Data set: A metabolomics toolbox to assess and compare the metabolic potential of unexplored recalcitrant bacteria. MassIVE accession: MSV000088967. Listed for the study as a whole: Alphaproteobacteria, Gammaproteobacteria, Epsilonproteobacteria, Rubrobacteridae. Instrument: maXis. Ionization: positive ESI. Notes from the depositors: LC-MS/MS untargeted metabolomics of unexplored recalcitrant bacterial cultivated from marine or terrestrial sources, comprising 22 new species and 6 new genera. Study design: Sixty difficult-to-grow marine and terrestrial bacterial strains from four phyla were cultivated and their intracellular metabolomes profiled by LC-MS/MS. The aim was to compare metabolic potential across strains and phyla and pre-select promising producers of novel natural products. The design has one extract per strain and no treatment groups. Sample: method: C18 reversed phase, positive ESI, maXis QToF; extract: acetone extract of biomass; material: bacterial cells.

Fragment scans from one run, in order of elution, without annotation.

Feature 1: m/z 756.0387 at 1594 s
strong (>30%): 309.280
medium (5-30%): 310.283 723.494 756.040
weak (<5%): 69.070 81.070 83.085 95.086 311.288 723.997

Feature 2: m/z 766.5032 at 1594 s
strong (>30%): 766.504
medium (5-30%): 727.485 736.503
weak (<5%): 226.952 309.279 632.557 728.486 737.007 764.043

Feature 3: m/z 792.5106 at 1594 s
strong (>30%): 758.516 759.018 759.520
medium (5-30%): 760.021
weak (<5%): 760.524 790.083

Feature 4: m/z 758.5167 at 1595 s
strong (>30%): 758.516
medium (5-30%): 309.280
weak (<5%): 310.284 756.039 756.541

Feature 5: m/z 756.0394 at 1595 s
strong (>30%): 309.280
medium (5-30%): 310.284 756.039
weak (<5%): 69.070 81.070 83.086 95.086 311.287 353.306 393.212

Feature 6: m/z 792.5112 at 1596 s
strong (>30%): 758.516 759.018 759.520
medium (5-30%): 760.022
weak (<5%): 760.523

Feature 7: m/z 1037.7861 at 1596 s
strong (>30%): 1037.785
weak (<5%): 758.515

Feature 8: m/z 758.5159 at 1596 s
strong (>30%): 758.517
medium (5-30%): 309.280
weak (<5%): 310.283 756.542

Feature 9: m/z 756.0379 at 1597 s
strong (>30%): 309.280
medium (5-30%): 310.283 756.038
weak (<5%): 69.070 81.070 83.086 95.086 271.153 311.286 353.306

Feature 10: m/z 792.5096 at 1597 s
strong (>30%): 758.516 759.018 759.519
medium (5-30%): 760.022
weak (<5%): 760.522

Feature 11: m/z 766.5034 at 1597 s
strong (>30%): 766.503
weak (<5%): 226.952 309.280 727.487 736.506 737.005

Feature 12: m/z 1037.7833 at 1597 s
strong (>30%): 1037.784
weak (<5%): 727.499 755.530 758.519

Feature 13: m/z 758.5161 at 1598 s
strong (>30%): 758.517
medium (5-30%): 309.280
weak (<5%): 310.283 756.541

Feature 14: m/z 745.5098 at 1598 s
strong (>30%): 745.509
weak (<5%): 226.952 283.264 309.280

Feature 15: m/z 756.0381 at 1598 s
strong (>30%): 309.280
medium (5-30%): 310.283 756.037
weak (<5%): 69.070 81.070 83.086 95.086 311.288 353.307 393.210

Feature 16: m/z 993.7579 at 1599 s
strong (>30%): 993.758
medium (5-30%): 758.515
weak (<5%): 90.977 759.019 759.520

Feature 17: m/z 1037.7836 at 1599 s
strong (>30%): 1037.785
weak (<5%): 727.496

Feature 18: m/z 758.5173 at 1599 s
strong (>30%): 758.516
medium (5-30%): 309.280
weak (<5%): 310.283 756.038 756.540

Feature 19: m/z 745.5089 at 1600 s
strong (>30%): 745.508
weak (<5%): 283.264 309.280

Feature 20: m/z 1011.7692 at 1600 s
strong (>30%): 1011.768
weak (<5%): 729.514 758.514 759.019 1009.751

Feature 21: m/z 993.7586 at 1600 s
strong (>30%): 993.757
medium (5-30%): 758.516 759.019
weak (<5%): 759.518

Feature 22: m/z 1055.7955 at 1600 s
strong (>30%): 1055.795
weak (<5%): 771.526 773.545

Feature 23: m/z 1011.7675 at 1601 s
strong (>30%): 1011.770
weak (<5%): 90.977 729.515 758.515 759.020 1009.755

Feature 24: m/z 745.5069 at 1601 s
strong (>30%): 745.509
weak (<5%): 226.952 283.264 284.266 309.280 310.284 743.527

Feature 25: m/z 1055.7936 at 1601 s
strong (>30%): 1055.796
weak (<5%): 771.519 772.525 773.539 774.542

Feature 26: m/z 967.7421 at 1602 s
strong (>30%): 967.743
weak (<5%): 758.517 965.721

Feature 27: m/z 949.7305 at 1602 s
strong (>30%): 949.734
weak (<5%): 745.510 746.016 758.520 759.018

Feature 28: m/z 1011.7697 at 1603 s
strong (>30%): 1011.769
weak (<5%): 727.496 729.513

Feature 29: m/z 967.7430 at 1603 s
strong (>30%): 967.743
weak (<5%): 965.716

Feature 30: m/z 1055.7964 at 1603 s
strong (>30%): 1055.794
weak (<5%): 771.527 772.525 773.541 774.545 845.560

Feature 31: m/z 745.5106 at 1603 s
strong (>30%): 745.509
weak (<5%): 226.953 283.266 309.280 310.283

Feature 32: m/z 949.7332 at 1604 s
strong (>30%): 949.733
weak (<5%): 90.977 745.508 759.018

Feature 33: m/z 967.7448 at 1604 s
strong (>30%): 967.743
weak (<5%): 683.470 685.486 965.721

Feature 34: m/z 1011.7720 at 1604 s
strong (>30%): 1011.769
weak (<5%): 727.498 729.511

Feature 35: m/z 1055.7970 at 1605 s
strong (>30%): 1055.795
weak (<5%): 771.526 772.520 773.539 774.544

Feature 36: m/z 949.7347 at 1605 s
strong (>30%): 949.732
weak (<5%): 745.510 746.011

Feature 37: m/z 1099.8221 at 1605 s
strong (>30%): 1099.821
weak (<5%): 815.550 817.569

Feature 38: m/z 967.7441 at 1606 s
strong (>30%): 967.743
weak (<5%): 683.470 685.487

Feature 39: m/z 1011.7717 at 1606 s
strong (>30%): 1011.769
weak (<5%): 727.495 729.511

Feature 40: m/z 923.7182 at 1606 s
strong (>30%): 923.718

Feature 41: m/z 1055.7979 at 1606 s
strong (>30%): 1055.795
weak (<5%): 771.524 773.538

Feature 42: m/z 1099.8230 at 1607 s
strong (>30%): 1099.821
weak (<5%): 815.547 817.562 818.567

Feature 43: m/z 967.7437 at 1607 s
strong (>30%): 967.743
weak (<5%): 226.952 683.472 685.488

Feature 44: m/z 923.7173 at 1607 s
strong (>30%): 923.716
weak (<5%): 226.953

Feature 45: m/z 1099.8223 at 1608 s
strong (>30%): 1099.822
weak (<5%): 815.548 817.562 818.568

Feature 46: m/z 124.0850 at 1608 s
strong (>30%): 122.097 124.087
medium (5-30%): 62.929 64.927
weak (<5%): 77.038 79.054 82.065 83.060 106.066 107.073

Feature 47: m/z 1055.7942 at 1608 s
strong (>30%): 1055.794
weak (<5%): 771.522 773.536

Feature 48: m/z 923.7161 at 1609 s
strong (>30%): 923.717
weak (<5%): 90.976 226.951

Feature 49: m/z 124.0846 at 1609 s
strong (>30%): 122.097 124.087
medium (5-30%): 62.929 64.927 83.061
weak (<5%): 77.039 79.054 106.065 107.072 121.967

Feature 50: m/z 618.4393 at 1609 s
strong (>30%): 618.440
medium (5-30%): 583.418
weak (<5%): 583.922 584.423

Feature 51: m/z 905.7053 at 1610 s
strong (>30%): 905.706
weak (<5%): 90.977 226.951 362.928 430.914

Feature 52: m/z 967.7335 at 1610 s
strong (>30%): 967.743
weak (<5%): 226.952

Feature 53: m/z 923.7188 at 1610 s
strong (>30%): 923.718
weak (<5%): 226.953 921.702

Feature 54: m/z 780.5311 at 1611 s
strong (>30%): 780.530
weak (<5%): 309.281 745.505 746.009

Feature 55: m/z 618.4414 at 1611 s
strong (>30%): 618.440
medium (5-30%): 583.419
weak (<5%): 583.922 584.426

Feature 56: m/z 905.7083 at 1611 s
strong (>30%): 905.705
weak (<5%): 90.977 226.952 362.928 430.913

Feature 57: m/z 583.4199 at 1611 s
strong (>30%): 583.419

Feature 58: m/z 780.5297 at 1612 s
strong (>30%): 780.529
medium (5-30%): 309.279
weak (<5%): 310.284 778.049 778.557

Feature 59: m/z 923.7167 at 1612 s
strong (>30%): 923.717

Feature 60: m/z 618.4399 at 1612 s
strong (>30%): 618.440
weak (<5%): 583.416 583.920 584.423

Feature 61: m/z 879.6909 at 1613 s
strong (>30%): 879.691
weak (<5%): 226.951 780.531 781.032

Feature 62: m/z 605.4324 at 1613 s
strong (>30%): 605.431
weak (<5%): 226.952 265.964 603.409

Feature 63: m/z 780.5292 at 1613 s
strong (>30%): 780.530
medium (5-30%): 309.280
weak (<5%): 310.283 778.052 778.553

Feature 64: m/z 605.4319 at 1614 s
strong (>30%): 605.432
weak (<5%): 265.963 603.412

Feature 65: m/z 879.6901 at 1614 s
strong (>30%): 879.691
weak (<5%): 780.529 781.027 877.586

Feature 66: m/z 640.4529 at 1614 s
strong (>30%): 640.453
weak (<5%): 605.434 605.936 606.437

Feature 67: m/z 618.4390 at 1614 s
strong (>30%): 618.439
weak (<5%): 583.420

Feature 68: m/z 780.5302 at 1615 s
strong (>30%): 780.529
medium (5-30%): 309.280
weak (<5%): 310.284 778.055 778.554

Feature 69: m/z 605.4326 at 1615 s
strong (>30%): 605.432
weak (<5%): 604.420 605.383 605.492

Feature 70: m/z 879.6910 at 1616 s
strong (>30%): 879.691
weak (<5%): 780.531 781.031

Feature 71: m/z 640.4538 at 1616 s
strong (>30%): 640.453
weak (<5%): 605.432 605.933

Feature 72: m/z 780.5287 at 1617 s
strong (>30%): 780.529
medium (5-30%): 309.280
weak (<5%): 310.283 778.052 778.553

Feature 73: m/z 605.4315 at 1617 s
strong (>30%): 605.432
weak (<5%): 604.424 605.381 605.493

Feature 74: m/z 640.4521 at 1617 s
strong (>30%): 640.453
weak (<5%): 605.432 605.933

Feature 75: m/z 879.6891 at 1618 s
strong (>30%): 879.690
weak (<5%): 781.030

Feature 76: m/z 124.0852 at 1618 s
strong (>30%): 122.097 124.087
medium (5-30%): 64.927 83.060
weak (<5%): 62.929 77.038 79.054 106.065 107.072 121.967

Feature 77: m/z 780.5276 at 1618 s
strong (>30%): 780.529
weak (<5%): 309.280 310.284

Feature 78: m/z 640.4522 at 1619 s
strong (>30%): 640.453
weak (<5%): 605.432 605.934 606.436

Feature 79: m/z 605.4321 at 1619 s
strong (>30%): 605.431
weak (<5%): 605.380

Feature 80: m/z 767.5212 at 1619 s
strong (>30%): 767.521
weak (<5%): 283.263 309.280

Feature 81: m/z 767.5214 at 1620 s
strong (>30%): 767.522
weak (<5%): 283.264 309.279

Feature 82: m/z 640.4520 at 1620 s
strong (>30%): 640.454
weak (<5%): 605.434 605.937

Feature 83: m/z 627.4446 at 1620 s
strong (>30%): 627.445

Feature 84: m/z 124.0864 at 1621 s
strong (>30%): 122.097 124.087
medium (5-30%): 64.927 83.060
weak (<5%): 62.929 77.039 79.054 82.065 106.065 107.072

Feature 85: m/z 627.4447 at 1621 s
strong (>30%): 627.445
weak (<5%): 626.438 626.936

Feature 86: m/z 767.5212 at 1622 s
strong (>30%): 767.521
weak (<5%): 283.264 309.279 765.532

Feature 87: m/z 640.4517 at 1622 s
strong (>30%): 640.453
weak (<5%): 605.432

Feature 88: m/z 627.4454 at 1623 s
strong (>30%): 627.445
weak (<5%): 626.433 626.940

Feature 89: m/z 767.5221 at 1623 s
strong (>30%): 767.521
weak (<5%): 283.264 309.281 765.548

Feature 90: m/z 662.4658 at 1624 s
strong (>30%): 662.466
medium (5-30%): 627.445 627.946
weak (<5%): 628.446

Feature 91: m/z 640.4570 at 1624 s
strong (>30%): 640.453
weak (<5%): 605.434

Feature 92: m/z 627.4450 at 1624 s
strong (>30%): 627.445

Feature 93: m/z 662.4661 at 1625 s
strong (>30%): 662.466
medium (5-30%): 627.444 627.949
weak (<5%): 628.448

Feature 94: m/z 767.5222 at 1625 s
strong (>30%): 767.522
weak (<5%): 283.264 284.267 309.280 765.542

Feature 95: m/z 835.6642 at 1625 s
strong (>30%): 835.663
weak (<5%): 767.521

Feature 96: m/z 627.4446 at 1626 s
strong (>30%): 627.445
weak (<5%): 309.281 311.295

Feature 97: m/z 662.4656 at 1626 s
strong (>30%): 662.466
medium (5-30%): 627.445 627.947
weak (<5%): 309.279 628.451 628.946

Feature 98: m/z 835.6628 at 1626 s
strong (>30%): 835.664
weak (<5%): 767.521 833.563

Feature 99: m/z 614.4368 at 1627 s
strong (>30%): 614.437
weak (<5%): 613.430

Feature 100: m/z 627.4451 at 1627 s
strong (>30%): 627.445
weak (<5%): 311.296
